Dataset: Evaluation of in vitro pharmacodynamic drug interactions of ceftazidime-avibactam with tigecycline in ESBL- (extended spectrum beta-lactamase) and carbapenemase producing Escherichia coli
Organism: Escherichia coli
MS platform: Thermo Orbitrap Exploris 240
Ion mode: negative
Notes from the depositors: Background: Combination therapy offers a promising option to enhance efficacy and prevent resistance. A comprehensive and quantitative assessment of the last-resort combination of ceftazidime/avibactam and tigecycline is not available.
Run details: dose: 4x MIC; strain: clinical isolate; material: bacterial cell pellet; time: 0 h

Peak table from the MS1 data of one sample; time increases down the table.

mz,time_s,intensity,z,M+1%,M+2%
443.375,44,3.4e5,-,-,-
298.166,44,3.0e5,-,-,-
85.030,44,2.6e5,-,-,-
790.532,44,2.4e5,-,-,-
262.181,44,2.0e5,-,-,-
413.328,44,1.8e5,-,-,-
400.344,44,1.5e5,-,-,-
337.206,44,1.5e6,1,14,-
420.251,44,1.3e6,1,22,-
295.264,44,1.2e6,1,23,-
219.103,44,1.0e6,-,-,-
381.232,44,8.6e5,-,-,-
658.517,44,8.6e5,1,59,-
381.338,44,5.9e5,-,-,-
700.436,44,5.1e5,-,-,-
714.452,44,5.0e5,-,-,-
167.144,44,4.3e5,-,-,-
489.325,44,3.9e5,-,-,-
387.276,44,3.1e5,-,-,-
435.225,44,2.6e5,-,-,-
320.162,44,2.5e5,-,-,-
431.302,44,2.3e5,-,-,-
388.225,44,2.3e5,-,-,-
246.150,44,2.2e5,-,-,-
193.087,45,1.8e6,-,-,-
379.253,45,1.6e6,1,20,-
293.180,45,1.4e6,-,-,-
410.222,45,1.4e6,1,22,33
309.174,45,1.3e6,-,-,-
101.061,45,9.7e5,-,-,-
309.280,45,9.5e5,1,26,-
240.060,45,8.3e5,-,-,-
254.140,45,8.0e5,-,-,-
377.237,45,7.7e5,-,-,-
426.217,45,6.5e5,-,-,-
565.520,45,6.2e5,-,-,-
353.201,45,5.9e5,-,-,-
425.258,45,5.4e5,-,-,-
656.500,45,4.8e5,-,-,-
355.322,45,4.8e5,-,-,-
345.229,45,3.9e5,-,-,-
361.188,45,3.9e5,-,-,-
225.150,45,3.8e5,-,-,-
191.108,45,3.7e5,-,-,-
169.834,45,3.6e5,-,-,-
225.025,45,3.6e5,-,-,-
365.237,45,3.4e5,-,-,-
567.536,45,3.4e5,-,-,-
367.232,45,3.0e5,-,-,-
333.228,45,2.4e5,-,-,-
333.265,45,2.3e5,-,-,-
396.349,45,2.3e5,-,-,-
432.279,45,2.1e5,-,-,-
301.275,45,1.9e5,-,-,-
373.260,45,1.7e5,-,-,-
118.904,46,2.1e6,-,-,-
351.221,46,1.7e6,-,-,-
319.231,46,1.5e6,1,24,-
249.150,46,9.3e5,-,-,-
134.895,46,9.2e5,-,-,-
253.207,46,8.8e5,-,-,-
539.505,46,8.5e5,1,54,-
353.307,46,6.8e5,-,-,-
461.294,46,5.3e5,1,32,-
403.235,46,4.9e5,-,-,-
397.227,46,4.1e5,-,-,-
224.028,46,3.9e5,-,-,-
199.134,46,3.6e5,-,-,-
469.284,46,3.5e5,-,-,-
70.313,46,3.3e5,-,-,-
337.275,46,3.2e5,-,-,-
341.307,46,3.1e5,-,-,-
375.276,46,2.7e5,-,-,-
136.892,46,2.7e5,-,-,-
359.281,46,2.6e5,-,-,-
439.380,46,2.3e5,-,-,-
397.333,46,2.3e5,-,-,-
401.219,46,2.3e5,-,-,-
70.816,46,2.1e5,-,-,-
630.485,46,1.1e6,1,38,-
349.206,46,8.1e5,-,-,-
628.469,46,7.9e5,1,35,-
120.901,46,7.6e5,-,-,-
63.809,46,5.8e5,-,-,-
303.233,46,5.3e5,-,-,-
535.473,46,4.9e5,-,-,-
301.166,46,4.0e5,-,-,-
70.817,46,3.0e5,-,-,-
361.224,46,2.4e5,-,-,-
383.354,46,2.3e5,-,-,-
395.245,46,2.0e5,-,-,-
371.281,46,1.8e5,-,-,-
509.458,47,1.5e6,1,18,-
537.489,47,1.1e6,1,46,-
511.473,47,8.8e5,1,40,-
197.119,47,3.4e5,-,-,-
195.078,47,3.4e5,-,-,-
481.427,47,2.9e5,-,-,-
355.286,47,2.2e5,-,-,-
345.192,47,2.1e5,-,-,-
333.207,47,2.1e5,-,-,-
301.239,47,2.0e5,-,-,-
337.237,47,2.0e5,-,-,-
405.214,47,1.8e5,-,-,-
291.200,48,2.1e6,1,13,-
275.223,48,5.0e5,-,-,-
233.082,48,4.9e5,-,-,-
63.305,48,4.5e5,-,-,-
82.834,48,4.3e5,-,-,-
776.549,48,3.7e5,-,-,-
459.279,48,3.4e5,-,-,-
323.169,48,3.2e5,-,-,-
347.208,48,2.7e5,-,-,-
337.185,48,2.6e5,-,-,-
79.944,48,1.6e6,-,-,-
251.202,48,9.9e5,-,-,-
201.014,48,6.9e5,-,-,-
283.228,48,6.4e5,-,-,-
249.186,48,5.0e5,-,-,-
309.153,48,4.0e5,-,-,-
715.455,48,3.0e5,-,-,-
301.217,48,2.7e5,-,-,-
255.248,48,2.5e5,-,-,-
375.241,48,1.9e5,-,-,-
263.186,48,1.9e5,-,-,-
83.058,49,1.0e6,-,-,-
743.486,49,8.0e5,1,45,-
277.185,49,6.3e5,-,-,-
731.486,49,6.1e5,1,56,-
313.275,49,3.6e5,-,-,-
261.150,49,1.8e5,-,-,-
299.259,50,1.0e6,1,23,-
771.518,50,9.3e5,1,43,-
211.171,50,8.6e5,-,-,-
759.518,50,7.9e5,1,40,-
82.834,50,7.5e5,-,-,-
80.055,50,6.4e5,-,-,-
663.424,50,6.1e5,1,37,-
761.533,50,4.2e5,1,46,-
85.949,50,3.0e5,-,-,-
149.061,50,2.7e5,-,-,-
259.155,50,2.7e5,-,-,-
293.213,50,2.7e5,-,-,-
665.440,50,2.1e6,1,45,11
761.497,50,1.6e6,1,40,-
789.528,50,1.6e6,1,44,20
763.513,50,1.5e6,1,55,11
735.481,50,1.5e6,1,43,-
295.228,50,1.1e6,-,-,-
705.471,50,5.1e5,1,55,-
277.181,50,4.8e5,-,-,-
733.466,50,4.0e5,1,53,-
83.170,50,3.5e5,-,-,-
223.171,50,3.1e5,-,-,-
689.440,50,2.7e5,-,-,-
769.502,50,2.7e5,-,-,-
283.155,50,2.6e5,-,-,-
82.946,50,2.6e5,-,-,-
223.134,50,2.5e5,-,-,-
285.171,50,2.2e5,-,-,-
707.451,50,1.9e5,-,-,-
271.228,51,2.0e6,1,15,-
255.197,51,1.5e6,1,19,-
113.061,51,1.1e6,-,-,-
195.139,51,6.5e5,-,-,-
267.197,51,4.9e5,-,-,-
297.171,51,3.6e5,-,-,-
225.113,51,3.2e5,-,-,-
283.192,51,3.2e5,-,-,-
227.129,51,3.1e5,-,-,-
325.239,51,3.1e5,-,-,-
247.192,51,3.0e5,-,-,-
285.244,51,2.9e5,-,-,-
111.045,51,2.8e5,-,-,-
379.198,51,2.7e5,-,-,-
303.181,51,2.4e5,-,-,-
285.134,51,2.2e5,-,-,-
819.412,51,1.7e5,-,-,-
352.213,51,1.5e5,-,-,-
347.172,51,1.5e5,-,-,-
239.129,51,2.0e6,1,14,-
155.072,51,1.3e6,-,-,-
311.187,51,1.1e6,1,23,-
305.161,51,6.9e5,-,-,-
277.145,51,6.6e5,-,-,-
99.045,51,6.0e5,-,-,-
183.139,51,5.8e5,-,-,-
241.108,51,5.6e5,-,-,-
363.203,51,4.3e5,-,-,-
257.212,51,4.1e5,-,-,-
229.181,51,3.8e5,-,-,-
313.239,51,3.2e5,-,-,-
97.066,51,3.2e5,-,-,-
321.156,51,3.0e5,-,-,-
321.192,51,3.0e5,-,-,-
317.161,51,3.0e5,-,-,-
315.254,51,2.9e5,-,-,-
287.187,51,2.8e5,-,-,-
298.025,51,2.6e5,-,-,-
289.166,51,2.6e5,-,-,-
195.103,51,2.5e5,-,-,-
329.234,51,2.4e5,-,-,-
313.202,51,2.3e5,-,-,-
245.140,51,2.0e5,-,-,-
251.129,51,2.0e5,-,-,-
333.156,51,2.0e5,-,-,-
137.061,51,1.9e5,-,-,-
331.177,51,1.7e5,-,-,-
95.050,51,1.6e5,-,-,-
139.077,51,1.6e5,-,-,-
305.197,51,1.5e5,-,-,-
87.009,51,1.5e5,-,-,-
309.171,52,2.2e6,1,15,-
243.197,52,1.1e6,-,-,-
241.181,52,8.1e5,-,-,-
449.231,52,6.1e5,-,-,-
169.124,52,5.6e5,-,-,-
236.106,52,5.4e5,-,-,-
229.145,52,4.1e5,-,-,-
227.165,52,4.1e5,-,-,-
315.181,52,2.3e5,-,-,-
275.150,52,2.2e5,-,-,-
243.160,52,2.1e5,-,-,-
266.074,52,2.0e5,-,-,-
183.103,52,1.8e5,-,-,-
329.153,52,1.6e5,-,-,-
153.092,52,1.3e5,-,-,-
261.134,52,1.1e5,-,-,-
253.145,53,2.1e6,-,-,-
481.257,53,2.1e6,-,-,-
143.108,53,1.7e6,1,7,-
242.176,53,1.5e6,-,-,-
249.113,53,1.2e6,-,-,-
479.298,53,1.2e6,-,-,-
213.150,53,7.7e5,-,-,-
209.155,53,7.5e5,-,-,-
464.279,53,5.0e5,-,-,-
520.305,53,4.4e5,-,-,-
129.092,53,4.0e5,-,-,-
484.277,53,3.9e5,-,-,-
155.108,53,3.6e5,-,-,-
177.092,53,3.5e5,-,-,-
241.145,53,2.8e5,-,-,-
277.123,53,2.7e5,-,-,-
342.240,53,2.6e5,-,-,-
266.078,53,2.6e5,-,-,-
454.285,53,2.5e5,-,-,-
215.165,53,2.4e5,-,-,-
79.614,53,2.1e5,-,-,-
710.476,53,1.5e5,-,-,-
259.109,53,1.4e5,-,-,-
251.059,53,1.3e5,-,-,-
354.204,53,1.2e5,-,-,-
584.273,53,1.1e5,-,-,-
76.500,53,1.8e6,-,-,-
201.026,53,9.5e5,-,-,-
76.611,53,5.4e5,-,-,-
712.492,53,4.0e5,1,48,-
740.523,53,2.7e5,-,-,-
191.020,53,2.4e5,-,-,-
658.445,53,2.3e5,-,-,-
606.414,53,2.1e5,-,-,-
217.003,53,2.0e5,-,-,-
123.902,53,1.9e5,-,-,-
675.479,53,1.9e5,-,-,-
169.098,53,1.7e5,-,-,-
134.865,53,1.5e5,-,-,-
121.030,53,1.3e5,-,-,-
684.461,53,1.1e5,-,-,-
688.737,53,1.0e5,-,-,-
634.445,54,1.5e6,1,36,9
632.429,54,7.0e5,1,34,-
730.503,54,4.9e5,1,39,-
732.518,54,3.5e5,1,39,-
676.492,54,3.2e5,1,33,-
76.276,54,2.2e5,-,-,-
730.539,54,1.7e5,1,59,-
73.385,54,1.6e5,-,-,-
73.609,54,1.4e5,-,-,-
134.866,54,1.2e5,-,-,-
172.124,54,1.0e5,-,-,-
691.510,55,6.9e5,1,32,-
700.492,55,6.4e5,1,38,-
79.391,55,5.6e5,-,-,-
704.487,55,5.3e5,1,38,-
728.523,55,5.0e5,1,40,-
79.615,55,4.6e5,-,-,-
306.077,55,2.8e5,-,-,-
758.534,55,2.6e5,1,54,-
133.014,55,1.9e5,-,-,-
79.502,55,1.7e5,-,-,-
79.726,55,1.6e5,-,-,-
648.460,55,1.2e5,-,-,-
82.505,55,1.1e5,-,-,-
674.476,55,4.1e5,-,-,-
187.010,55,9.3e4,-,-,-
688.240,55,8.0e4,-,-,-
141.017,56,9.9e5,1,6,-
390.181,57,1.3e5,-,-,-
137.105,57,8.6e4,-,-,-
340.188,58,6.9e5,1,22,-
129.056,58,7.8e5,1,8,-
376.165,58,6.5e5,1,16,27
403.184,58,2.4e5,1,17,-
249.136,59,3.1e5,1,11,-
156.991,59,2.5e5,-,-,-
314.209,59,9.0e4,-,-,-
61.988,60,1.7e6,-,-,-
141.017,60,1.2e6,-,-,-
163.040,60,1.2e5,-,-,-
127.001,60,8.2e4,-,-,-
243.172,60,1.2e5,-,-,-
157.124,62,1.6e6,-,-,-
89.024,62,2.1e5,-,-,-
135.895,63,1.3e5,-,-,-
136.892,63,3.4e5,-,-,-
134.895,65,1.1e6,-,-,-
249.113,65,1.1e5,1,16,-
61.988,67,1.7e6,-,-,-
134.895,67,1.1e6,-,-,-
239.060,68,1.5e5,-,-,-
352.214,68,2.7e5,-,-,-
338.198,68,8.8e4,-,-,-
165.041,68,8.5e4,-,-,-
61.988,70,2.0e6,-,-,-
61.018,70,2.2e6,-,-,-
111.020,70,2.1e6,-,-,-
171.832,70,1.4e5,-,-,-
167.837,71,4.9e5,-,-,-
169.834,71,4.2e5,-,-,-
641.091,73,8.9e4,-,-,-
97.041,73,7.9e5,-,-,-
145.052,73,7.3e5,-,-,-
131.036,73,3.4e5,-,-,-
194.906,73,2.6e5,-,-,-
107.025,73,1.5e5,-,-,-
160.936,74,9.4e4,-,-,-
155.002,75,1.7e6,-,-,-
210.079,75,2.7e5,-,-,-
173.083,75,2.4e5,-,-,-
237.090,75,2.2e5,-,-,-
252.101,75,2.1e5,-,-,-
183.068,75,2.1e5,-,-,-
146.966,75,9.2e4,-,-,-
176.083,75,7.9e4,-,-,-
732.518,75,1.0e5,1,47,-
691.500,75,9.9e4,-,-,-
172.958,76,1.0e6,-,-,-
76.500,76,4.1e5,-,-,-
66.010,76,4.0e5,-,-,-
253.112,76,2.4e5,-,-,-
239.126,76,2.0e5,-,-,-
90.010,76,1.9e5,-,-,-
328.169,76,1.9e5,1,19,39
166.984,76,1.3e5,-,-,-
740.523,76,1.1e5,-,-,-
76.611,76,9.7e4,-,-,-
196.995,77,4.4e5,-,-,-
154.948,77,2.4e5,-,-,-
770.495,77,1.4e5,-,-,-
730.503,77,1.1e5,-,-,-
280.998,77,9.4e4,-,-,-
79.615,77,9.3e4,-,-,-
79.391,77,8.6e4,-,-,-
174.955,77,8.6e4,-,-,-
363.185,77,8.3e4,-,-,-
232.925,77,9.2e5,-,-,-
310.902,77,3.6e5,-,-,-
100.934,77,3.0e5,-,-,-
309.175,77,2.6e5,1,16,-
233.924,77,1.6e5,-,-,-
208.935,77,1.5e5,-,-,-
379.253,77,1.3e5,-,-,-
704.487,77,1.3e5,1,49,-
173.958,77,1.2e5,-,-,-
704.514,77,1.1e5,-,-,-
249.150,77,1.1e5,-,-,-
676.492,77,9.0e4,-,-,-
789.529,77,8.6e4,1,55,-
256.961,78,6.8e5,-,-,-
119.017,78,6.7e5,-,-,-
292.892,78,4.1e5,-,-,-
292.946,78,1.5e5,-,-,-
106.038,78,1.2e5,-,-,-
298.130,78,1.2e5,-,-,-
353.217,78,1.0e5,-,-,-
397.227,78,9.6e4,-,-,-
311.902,78,8.9e4,-,-,-
339.200,78,2.0e6,1,24,-
293.180,78,2.5e5,-,-,-
334.939,78,1.5e5,-,-,-
234.922,78,1.3e5,-,-,-
112.017,78,1.0e5,-,-,-
61.989,78,9.2e4,-,-,-
692.514,78,8.8e4,-,-,-
258.958,78,8.0e4,-,-,-
130.041,79,1.4e6,1,5,-
132.057,79,1.4e6,-,-,-
120.057,79,1.3e6,1,8,-
118.041,79,1.1e6,-,-,-
